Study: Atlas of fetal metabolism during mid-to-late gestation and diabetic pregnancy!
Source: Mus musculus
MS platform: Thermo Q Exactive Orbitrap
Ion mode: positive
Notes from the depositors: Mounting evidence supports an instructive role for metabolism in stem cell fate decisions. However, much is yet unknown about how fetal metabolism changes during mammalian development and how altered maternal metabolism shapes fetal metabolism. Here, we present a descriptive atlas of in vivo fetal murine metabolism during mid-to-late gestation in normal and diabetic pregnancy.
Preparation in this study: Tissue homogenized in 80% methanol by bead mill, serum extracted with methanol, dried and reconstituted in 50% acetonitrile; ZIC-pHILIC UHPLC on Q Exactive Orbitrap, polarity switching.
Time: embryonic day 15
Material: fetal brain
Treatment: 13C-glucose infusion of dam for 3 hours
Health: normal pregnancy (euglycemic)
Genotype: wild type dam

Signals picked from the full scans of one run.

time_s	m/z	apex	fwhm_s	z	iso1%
1080	394.8454	1.4e4	25	-	-
1080	211.9569	1.2e4	42	-	-
1080	196.8782	1.1e4	32	-	-
1080	218.0420	8.8e3	60	-	-
1080	200.9351	8.5e3	32	-	-
1080	372.8627	8.2e3	21	-	-
1080	118.0727	6.0e3	201	-	-
1080	244.9248	6.0e3	21	-	-
1080	139.9778	5.9e3	41	-	-
1080	118.0525	5.8e3	194	-	-
1080	406.8006	5.1e3	14	-	-
1080	116.1072	4.7e3	68	-	-
1080	492.7659	4.3e3	14	-	-
1080	215.1573	3.9e3	32	-	-
1084	142.0264	3.2e4	59	-	-
1084	156.9453	2.2e4	31	-	-
1084	300.8407	1.6e4	25	-	-
1084	328.8652	1.4e4	28	-	-
1084	234.9224	1.2e4	32	-	-
1084	235.9565	1.1e4	35	-	-
1084	222.9168	1.0e4	32	-	-
1084	212.9407	8.4e3	28	-	-
1084	454.8120	8.3e3	25	-	-
1084	228.0064	6.8e3	36	-	-
1084	350.8473	6.8e3	18	-	-
1084	266.9067	5.3e3	21	-	-
1084	306.8580	4.5e3	14	-	-
1084	138.9438	4.5e3	18	-	-
1084	164.1281	4.4e3	56	-	-
1084	111.0807	3.8e3	32	-	-
1088	209.0686	6.9e4	74	1	10
1088	202.9177	3.1e4	32	-	-
1088	178.9028	3.0e4	36	-	-
1088	136.9461	2.2e4	43	-	-
1088	289.9335	1.9e4	36	-	-
1088	158.9218	1.3e4	36	-	-
1088	356.8890	1.2e4	39	-	-
1088	290.9173	9.9e3	39	-	-
1088	278.9115	6.2e3	39	-	-
1091	184.9198	5.7e4	36	-	-
1091	218.8954	3.3e4	46	-	-
1091	219.9292	1.4e4	39	-	-
1091	180.9039	1.3e4	32	-	-
1091	250.8911	1.2e4	36	-	-
1091	284.8668	1.2e4	36	-	-
1091	242.9100	1.2e4	39	-	-
1091	312.8994	1.2e4	39	-	-
1091	367.9106	9.4e3	39	-	-
1091	434.8672	8.4e3	71	-	-
1091	312.8910	6.8e3	36	-	-
1091	204.9154	6.7e3	39	-	-
1091	308.8815	5.7e3	29	-	-
1091	117.1024	5.4e3	330	-	-
1091	313.9331	5.3e3	46	-	-
1091	152.9236	5.0e3	21	-	-
1095	212.0586	2.9e4	18	-	-
1095	390.8766	1.1e4	54	-	-
1095	378.8729	9.1e3	120	-	-
1095	225.1227	4.2e3	21	-	-
1095	394.8737	4.1e3	14	-	-
1095	177.0857	3.4e3	18	-	-
1098	212.0743	9.8e3	229	-	-
1098	175.1188	7.5e3	165	-	-
1098	212.1176	6.7e3	25	-	-
1098	391.9103	3.7e3	14	-	-
1102	438.8385	9.7e3	110	-	-
1102	296.0507	5.8e3	226	-	-
1106	212.1051	3.1e4	85	-	-
1106	212.0501	7.8e3	39	-	-
1106	87.0446	4.3e3	82	-	-
1109	128.9535	9.1e4	239	-	-
1109	212.1388	1.2e4	64	-	-
1109	228.9504	9.1e3	271	-	-
1109	206.9434	6.9e3	264	-	-
1109	235.1170	5.7e3	319	-	-
1109	169.0857	4.0e3	68	-	-
1109	236.1121	3.9e3	29	-	-
1109	163.0752	3.8e3	64	-	-
1113	212.1752	3.9e4	29	-	-
1113	168.9458	3.9e4	170	-	-
1113	406.8866	8.2e3	232	-	-
1113	234.9174	7.8e3	135	-	-
1113	106.9718	6.9e3	277	-	-
1113	384.9045	6.9e3	267	-	-
1113	89.0714	6.5e3	333	-	-
1113	400.8808	5.5e3	253	-	-
1113	292.9075	4.6e3	96	-	-
1113	274.9356	4.4e3	47	-	-
1113	112.0507	4.1e3	159	-	-
1113	118.0908	3.7e3	166	-	-
1113	171.1203	3.7e3	68	-	-
1116	186.9438	3.9e4	281	-	-
1116	142.9479	2.4e4	271	-	-
1116	340.9149	1.8e4	291	-	-
1116	226.9360	1.3e4	239	-	-
1116	144.0428	6.7e3	319	-	-
1116	117.0660	6.2e3	330	-	-
1116	296.9172	5.0e3	75	-	-
1116	458.8849	4.8e3	102	-	-
1116	536.8619	4.5e3	25	-	-
1116	215.0760	4.4e3	36	-	-
1116	221.0738	3.8e3	57	-	-
1120	76.0399	2.3e4	339	-	-
1120	268.8928	1.2e4	233	-	-
1120	112.0760	4.2e3	57	-	-
1120	200.2009	3.8e3	71	-	-
1124	219.9825	3.4e4	285	-	-
1124	212.1297	3.3e4	22	-	-
1124	212.0568	1.2e4	25	-	-
1124	268.1033	4.8e3	32	-	-
1124	206.1023	4.2e3	78	-	-
1124	123.1169	4.1e3	32	-	-
1124	143.0701	4.0e3	75	-	-
1127	250.9329	4.6e3	39	-	-
1127	195.0050	3.7e3	43	-	-
1130	164.9299	1.3e4	187	-	-
1130	220.9249	5.4e3	191	-	-
1134	202.9214	4.0e4	281	-	-
1134	297.9594	3.2e4	297	-	-
1134	203.9555	3.0e4	281	-	-
1134	180.0442	2.6e4	335	-	-
1134	296.9254	2.4e4	281	-	-
1134	184.9611	7.3e3	267	-	-
1134	180.9639	5.8e3	142	-	-
1134	306.9277	5.7e3	260	-	-
1134	225.1226	4.3e3	56	-	-
1134	288.1952	4.1e3	78	-	-
1134	200.9506	4.0e3	71	-	-
1137	120.9723	3.4e4	284	-	-
1137	140.9713	2.7e4	274	-	-
1137	362.8970	8.8e3	257	-	-
1137	134.0809	4.8e3	138	-	-
1137	149.0597	4.2e3	82	-	-
1137	91.0542	3.6e3	46	-	-
1141	262.9376	7.5e3	271	-	-
1141	405.1987	4.5e3	102	-	-
1141	201.9727	4.4e3	190	-	-
1141	177.0857	4.3e3	134	-	-
1141	189.1227	4.0e3	49	-	-
1145	212.1749	3.7e4	21	-	-
1145	422.8630	8.9e3	243	-	-
1145	188.9413	6.0e3	270	-	-
1145	239.9319	4.6e3	102	-	-
1148	419.8917	4.7e3	102	-	-
1152	212.1261	2.8e4	25	-	-
1152	218.9483	1.9e4	274	-	-
1152	118.0820	3.4e3	42	-	-
1155	300.9224	1.3e4	291	-	-
1155	235.9773	5.6e3	257	-	-
1155	180.1016	3.8e3	57	-	-
1155	340.0280	3.6e3	50	-	-
1159	212.0128	4.3e4	183	-	-
1159	278.9275	5.3e3	235	-	-
1159	171.0887	4.6e3	25	-	-
1159	352.9202	3.8e3	25	-	-
1162	359.9211	7.9e3	271	-	-
1162	186.0453	3.9e3	35	-	-
1166	212.0613	4.0e4	201	-	-
1166	163.0326	1.3e4	284	-	-
1166	102.0133	7.2e3	302	-	-
1166	375.9019	4.0e3	28	-	-
1166	147.1684	3.9e3	21	-	-
1166	379.8985	3.8e3	18	-	-
1169	143.0395	1.5e5	323	-	-
1169	212.0578	3.1e4	18	-	-
1169	157.0283	1.2e4	295	-	-
1169	162.0704	1.1e4	312	-	-
1169	437.8976	7.0e3	270	-	-
1169	165.0703	5.8e3	271	-	-
1169	223.9539	5.6e3	260	-	-
1169	138.0661	3.5e3	36	-	-
1173	212.0484	7.7e3	28	-	-
1173	118.1003	4.9e3	39	-	-
1173	171.1202	3.6e3	14	-	-
1177	212.1289	4.3e4	25	-	-
1177	198.0007	4.0e4	301	-	-
1177	275.9774	7.4e3	264	-	-
1177	223.9797	5.6e3	267	-	-
1177	187.9447	5.3e3	152	-	-
1177	179.0103	4.4e3	113	-	-
1177	216.1229	4.2e3	42	-	-
1177	206.1387	3.6e3	77	-	-
1180	101.0713	3.5e3	28	-	-
1183	212.1313	2.5e4	14	-	-
1183	191.0273	4.5e3	60	-	-
1183	258.9280	4.3e3	78	-	-
1183	331.9433	4.2e3	84	-	-
1183	250.9328	3.8e3	77	-	-
1187	348.9778	3.4e3	38	-	-
1187	253.9664	3.4e3	14	-	-
1190	299.9559	4.3e3	120	-	-
1190	169.0856	4.2e3	42	-	-
1190	91.0543	3.7e3	21	-	-
1194	212.1781	4.1e4	42	-	-
1194	538.8384	6.0e3	249	-	-
1194	319.9290	4.8e3	70	-	-
1194	119.0856	4.0e3	52	-	-
1197	274.9588	7.8e3	274	-	-
1197	195.9739	6.6e3	176	-	-
1197	200.9506	3.4e3	31	-	-
